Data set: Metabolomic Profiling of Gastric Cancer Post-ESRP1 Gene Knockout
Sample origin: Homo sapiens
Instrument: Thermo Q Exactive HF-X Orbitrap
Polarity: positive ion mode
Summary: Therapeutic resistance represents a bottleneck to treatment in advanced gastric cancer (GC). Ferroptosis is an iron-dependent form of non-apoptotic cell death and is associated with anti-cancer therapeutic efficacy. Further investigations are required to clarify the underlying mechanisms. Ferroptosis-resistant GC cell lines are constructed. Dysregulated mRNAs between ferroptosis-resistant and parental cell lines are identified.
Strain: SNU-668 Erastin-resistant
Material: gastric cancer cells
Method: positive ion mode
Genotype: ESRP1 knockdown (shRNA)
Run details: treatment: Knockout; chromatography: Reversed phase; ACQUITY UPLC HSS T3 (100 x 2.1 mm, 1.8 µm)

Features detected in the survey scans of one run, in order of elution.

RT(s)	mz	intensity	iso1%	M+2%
80	265.085	3.2e6	-	-
80	215.139	2.8e6	-	-
80	216.617	2.3e6	19	-
80	261.144	2.2e6	-	-
80	361.171	2.0e6	-	-
80	110.035	1.7e6	-	-
80	270.144	1.6e6	-	-
80	239.102	1.6e6	-	-
80	136.062	1.5e6	-	-
80	127.050	1.5e6	-	-
80	366.132	1.4e6	-	-
80	288.202	1.3e6	-	-
80	280.129	1.2e6	-	-
80	327.165	1.1e6	-	-
80	276.155	1.1e6	-	-
80	284.160	1.0e6	-	-
80	223.634	1.0e6	-	-
80	318.165	9.7e5	-	-
80	144.065	9.6e5	-	-
80	386.046	8.6e5	-	-
80	112.051	8.5e5	-	-
80	209.126	8.1e5	-	-
80	246.144	7.9e5	-	-
80	340.197	7.9e5	-	-
80	201.123	7.8e5	-	-
81	559.150	9.0e6	23	-
81	284.098	6.4e6	8	-
81	575.124	4.6e6	20	9
81	364.064	3.5e6	-	-
81	119.035	1.8e6	-	-
81	262.164	1.8e6	32	-
81	316.186	1.7e6	-	-
81	375.187	1.5e6	-	-
81	173.078	1.4e6	-	-
81	334.160	1.4e6	-	-
81	184.618	1.2e6	-	-
81	337.062	1.2e6	-	-
81	370.051	1.2e6	-	-
81	384.187	1.2e6	-	-
81	304.150	1.1e6	-	-
81	333.176	9.8e5	-	-
81	214.634	9.3e5	-	-
81	306.080	9.1e5	-	-
81	314.170	8.7e5	-	-
81	283.650	8.5e5	-	-
81	327.059	7.8e5	-	-
81	229.154	7.7e5	-	-
81	82.066	1.0e7	-	-
81	114.073	6.6e6	-	-
81	310.175	6.5e6	17	-
82	70.066	1.0e6	-	-
82	427.107	8.6e5	-	-
82	464.080	1.5e6	25	-
83	82.066	9.3e6	-	-
83	119.086	3.4e6	-	-
84	103.112	8.5e6	-	-
84	137.059	1.7e6	-	-
84	128.019	8.7e6	-	-
85	253.118	1.3e6	-	-
85	97.065	1.9e6	-	-
86	147.050	4.3e6	-	-
86	87.044	7.9e5	-	-
87	102.092	4.6e6	-	-
87	164.074	2.6e6	-	-
87	401.213	8.4e5	-	-
87	88.076	6.2e6	-	-
87	135.003	8.3e5	-	-
88	114.073	7.1e6	-	-
88	217.154	1.5e6	-	-
88	102.092	4.9e6	-	-
88	141.958	2.1e6	-	-
89	83.086	3.6e6	-	-
90	82.066	9.8e6	-	-
90	128.019	9.8e6	-	-
90	103.112	9.6e6	-	-
90	119.086	3.4e6	-	-
90	137.059	1.7e6	-	-
91	103.054	5.5e6	-	-
92	132.077	3.7e6	6	-
92	130.050	2.8e6	-	-
92	107.080	2.2e6	-	-
92	101.060	1.2e6	-	-
93	126.116	3.1e6	-	-
93	84.095	9.0e5	-	-
93	480.255	8.5e5	-	-
93	128.019	1.1e7	-	-
93	153.040	5.8e6	6	-
93	323.038	2.4e6	-	-
93	285.082	2.3e6	13	-
93	307.064	1.9e6	-	-
93	106.073	3.5e6	-	-
93	99.081	1.4e6	-	-
93	445.119	9.7e5	-	-
94	103.112	9.0e6	-	-
94	114.073	6.9e6	-	-
94	84.084	1.0e6	-	-
95	105.067	1.3e6	-	-
95	82.066	1.0e7	-	-
95	73.047	5.4e6	-	-
95	119.086	3.7e6	-	-
95	271.074	2.8e6	-	-
95	297.107	2.0e6	-	-
95	171.077	1.6e6	-	-
95	90.948	8.5e5	-	-
96	79.055	1.1e6	-	-
97	215.081	1.1e6	-	-
97	171.124	3.0e6	-	-
97	98.068	2.4e6	-	-
97	239.092	1.5e6	-	-
97	136.080	1.4e6	-	-
98	128.019	1.2e7	-	-
98	95.049	7.7e6	-	-
98	121.065	7.3e6	-	-
98	166.076	3.0e6	-	-
98	154.091	3.0e6	-	-
98	172.114	1.6e6	-	-
98	134.068	1.4e6	-	-
98	173.121	1.3e6	-	-
98	99.044	9.6e5	-	-
98	135.080	9.2e5	-	-
98	97.095	8.4e5	-	-
98	120.056	2.2e6	-	-
98	101.060	1.4e6	-	-
98	77.039	9.6e5	-	-
98	104.115	8.1e5	-	-
99	106.073	1.1e7	10	14
99	193.099	7.1e6	12	-
99	118.086	6.5e6	-	-
99	73.047	5.5e6	-	-
99	135.074	3.9e6	-	-
99	97.062	2.5e6	-	-
99	209.073	2.3e6	-	-
99	307.155	1.5e6	-	-
99	95.080	1.4e6	-	-
99	153.085	9.9e5	-	-
99	184.083	9.7e5	-	-
99	96.086	9.2e5	-	-
99	105.003	7.1e6	-	-
99	112.081	4.5e6	10	-
99	108.086	3.7e6	-	-
99	132.077	3.1e6	-	-
99	111.074	2.0e6	-	-
99	371.100	1.7e6	23	-
99	99.075	1.0e6	-	-
99	143.997	8.5e5	-	-
99	86.060	8.3e5	-	-
100	170.111	1.0e7	-	-
100	88.076	6.9e6	-	-
100	166.078	5.8e6	-	-
100	166.124	3.5e6	-	-
100	166.045	3.2e6	-	-
100	163.075	2.7e6	-	-
100	105.067	2.3e6	-	-
100	94.073	1.6e6	-	-
100	123.100	1.2e6	-	-
100	93.070	4.0e6	-	-
100	79.055	2.3e6	-	-
100	132.052	1.2e6	-	-
100	336.196	9.7e5	-	-
100	231.055	8.1e5	-	-
100	97.065	2.1e6	-	-
100	105.070	1.8e6	-	-
100	136.075	8.3e5	-	-
100	331.164	8.2e5	-	-
101	95.049	1.3e7	-	-
101	103.112	9.1e6	-	-
101	121.065	7.8e6	-	-
101	171.077	2.1e6	-	-
101	85.102	1.4e6	-	-
101	251.164	1.2e6	-	-
101	179.106	9.0e5	-	-
101	188.068	1.2e7	14	-
101	131.049	1.0e7	-	-
101	110.009	6.2e6	-	-
101	79.055	2.8e6	-	-
101	171.110	2.6e6	-	-
101	234.061	2.4e6	-	-
101	125.088	9.5e5	-	-
101	202.016	8.9e5	-	-
101	83.050	7.7e5	-	-
102	91.055	9.1e6	9	-
102	107.049	8.9e6	11	-
102	163.111	2.2e6	-	-
102	223.063	2.2e6	-	-
102	84.960	1.6e6	-	-
102	77.039	1.5e6	-	-
102	125.096	8.4e5	-	-
102	149.059	7.5e6	13	-
102	204.042	4.1e6	15	-
102	118.065	2.5e6	-	-
102	102.047	2.4e6	-	-
102	210.050	1.8e6	-	-
102	165.061	1.1e6	-	-
102	161.029	8.7e5	-	-
103	119.073	2.4e6	-	-
103	96.053	1.0e6	-	-
103	167.083	3.0e6	-	-
103	137.060	2.2e6	-	-
103	79.076	2.1e6	-	-
103	302.124	1.9e6	-	-
103	122.088	1.5e6	-	-
104	105.003	8.4e6	-	-
104	199.169	2.1e6	-	-
104	166.071	1.3e6	-	-
104	148.051	1.1e6	-	-
104	120.071	8.2e5	-	-
104	166.047	4.4e6	14	-
104	120.057	3.0e6	-	-
104	145.122	1.4e6	-	-
104	162.099	7.7e5	-	-
104	117.074	7.7e5	-	-
105	84.067	9.4e5	-	-
105	185.115	8.6e5	-	-
105	120.091	8.4e5	-	-
105	94.065	1.5e6	-	-
105	226.023	1.0e6	-	-
106	166.124	3.0e6	-	-
106	95.049	9.1e6	-	-
106	86.097	5.3e6	-	-
106	163.045	8.5e5	-	-
107	147.050	7.6e6	-	-
107	110.009	6.9e6	-	-
107	175.001	6.3e6	-	-
107	82.537	5.7e6	-	-
107	77.039	8.2e5	-	-
108	189.097	3.2e6	-	-
108	102.092	5.8e6	-	-
109	114.091	3.9e6	-	-
109	95.086	1.2e6	-	-
109	355.069	9.7e5	28	-
110	166.048	8.3e5	-	-
110	129.040	1.5e6	-	-
110	153.127	1.1e6	-	-
111	105.003	9.1e6	-	-
111	123.014	1.1e6	-	-
111	137.132	9.8e5	-	-
112	129.127	1.1e6	-	-
112	87.994	8.0e5	-	-
113	102.092	5.6e6	-	-
113	95.049	2.8e6	-	-
113	132.998	7.6e5	-	-
114	125.112	1.2e7	-	-
114	82.538	9.4e6	-	-
114	104.107	5.2e6	-	-
114	102.970	1.3e6	-	-
114	97.008	7.9e5	-	-
114	103.054	8.3e6	-	-
114	86.993	5.3e6	-	-
114	73.065	3.4e6	-	-
114	184.969	1.5e6	-	-
115	114.091	4.3e6	-	-
115	88.991	1.0e6	-	-
115	84.066	7.7e5	-	-
116	118.086	7.4e6	-	-
116	195.065	8.4e5	-	-
116	149.048	1.1e6	-	-
116	179.990	1.1e6	-	-
116	120.066	1.8e6	-	-
116	84.067	9.2e5	-	-
117	88.076	7.1e6	-	-
117	145.034	1.9e6	-	-
117	87.081	1.6e6	-	-
117	79.018	1.2e6	-	-
117	73.065	3.2e6	-	-
117	111.117	2.4e6	-	-
117	83.038	1.2e6	-	-
118	102.092	5.6e6	-	-
118	132.077	2.1e6	-	-
118	107.001	1.6e6	-	-
118	98.984	7.4e6	-	-
118	84.078	8.9e5	-	-
119	106.004	1.4e6	-	-
119	136.076	8.7e5	-	-
120	90.055	2.5e6	-	-
120	82.538	9.4e6	-	-
120	132.077	2.6e6	-	-
121	84.078	9.0e5	-	-
121	119.086	3.9e6	-	-
121	177.024	2.5e6	-	-
121	127.112	1.6e6	-	-
122	183.080	4.7e6	-	-
122	127.039	1.7e6	-	-
122	82.538	8.5e6	-	-
122	161.096	4.2e6	-	-
122	221.153	8.9e5	-	-
123	163.039	4.7e6	-	-
123	125.112	5.8e6	-	-
123	224.128	5.3e6	-	-
123	159.014	2.6e6	-	-
123	222.112	2.5e6	16	-
123	95.049	1.5e6	-	-
124	74.061	2.6e6	-	-
124	114.091	5.1e6	-	-
124	362.155	1.4e6	16	-
124	83.038	1.3e6	-	-
126	109.101	2.0e6	-	-
126	249.184	1.7e6	-	-
126	225.131	7.9e5	-	-
126	195.123	7.7e5	-	-
126	86.097	4.6e6	-	-
127	150.027	1.1e6	-	-
127	82.066	1.1e7	-	-
128	110.009	8.0e6	-	-
128	100.025	5.2e6	-	-
128	200.040	1.0e6	-	-
129	114.073	8.7e6	-	-
129	102.092	6.7e6	-	-
129	141.958	2.7e6	-	-
129	123.055	5.5e6	-	-
129	95.049	1.4e6	-	-
129	70.013	1.1e6	-	-
129	152.057	7.7e5	-	-
130	136.076	9.5e5	-	-
131	182.103	1.2e6	-	-
131	94.045	7.0e6	-	-
132	230.629	8.8e5	-	-
133	94.045	7.7e6	-	-
133	419.176	3.3e6	17	-
133	95.049	1.4e6	-	-
133	159.969	1.2e6	-	-
133	84.067	1.1e6	-	-
133	102.092	6.5e6	-	-
133	219.134	2.0e6	12	-
135	82.066	1.2e7	-	-
135	94.045	1.1e7	-	-
135	250.093	1.7e6	16	-
135	83.536	3.4e6	-	-
135	98.512	1.3e6	-	-
136	123.040	3.7e6	-	-
136	246.144	1.9e6	15	-
136	194.117	1.8e6	-	-
136	212.121	1.5e6	28	-
136	136.076	1.1e6	-	-
136	89.071	7.9e5	-	-
137	88.076	6.3e6	-	-
137	298.114	8.2e5	-	-
137	163.133	7.6e5	-	-
137	82.066	1.2e7	-	-
137	73.532	4.9e6	-	-
138	100.025	6.9e6	-	-
138	114.091	6.8e6	-	-
138	295.128	1.6e6	-	-
138	166.072	9.0e5	-	-
138	113.964	1.6e6	-	-
138	91.045	1.2e6	-	-
138	120.024	8.9e5	-	-
138	201.008	7.6e5	-	-
139	94.045	1.4e7	-	-
139	82.014	4.4e6	-	-
139	118.035	9.8e5	-	-
139	100.025	6.9e6	-	-
139	90.526	3.8e6	-	-
140	114.091	6.8e6	-	-
140	440.965	2.4e6	53	-
140	441.216	2.1e6	-	-
140	587.618	2.0e6	79	-
140	99.531	9.6e5	-	-
140	94.045	1.4e7	-	-
140	83.536	4.3e6	-	-
142	123.040	5.0e6	-	-
142	254.817	1.4e6	37	-
142	260.160	1.2e6	-	-
142	141.006	8.6e5	-	-
142	346.516	7.9e5	54	-
142	114.092	7.4e6	-	-
143	209.126	1.3e6	-	-
143	102.022	1.2e6	-	-
143	85.029	1.7e6	-	-
143	101.025	9.9e5	-	-
144	110.009	7.3e6	-	-
144	94.546	1.8e6	-	-
144	170.081	1.3e6	-	-
144	269.087	8.5e5	-	-
144	173.081	8.1e5	-	-
144	474.490	7.7e5	-	-
144	474.239	7.6e5	-	-
145	355.676	5.5e6	27	-
145	123.040	5.0e6	-	-
145	386.555	4.0e6	67	-
145	318.166	3.3e6	23	-
145	370.729	1.3e6	37	-
145	208.647	9.6e5	-	-
145	359.103	8.0e5	-	-
145	82.066	1.2e7	-	-
145	102.092	7.6e6	-	-
145	203.139	2.0e6	-	-
145	287.165	9.3e5	-	-
145	355.566	7.8e5	38	-
145	192.138	7.8e5	-	-
146	86.097	6.6e6	-	-
146	490.712	3.7e6	57	-
146	295.181	1.1e6	38	-
146	74.033	1.1e6	-	-
146	376.171	1.0e6	38	-
146	373.859	9.3e5	-	-
146	189.123	7.3e6	10	-
146	242.100	3.0e6	-	-
146	180.088	1.6e6	-	-
146	346.197	1.3e6	-	-
146	237.123	1.3e6	-	-
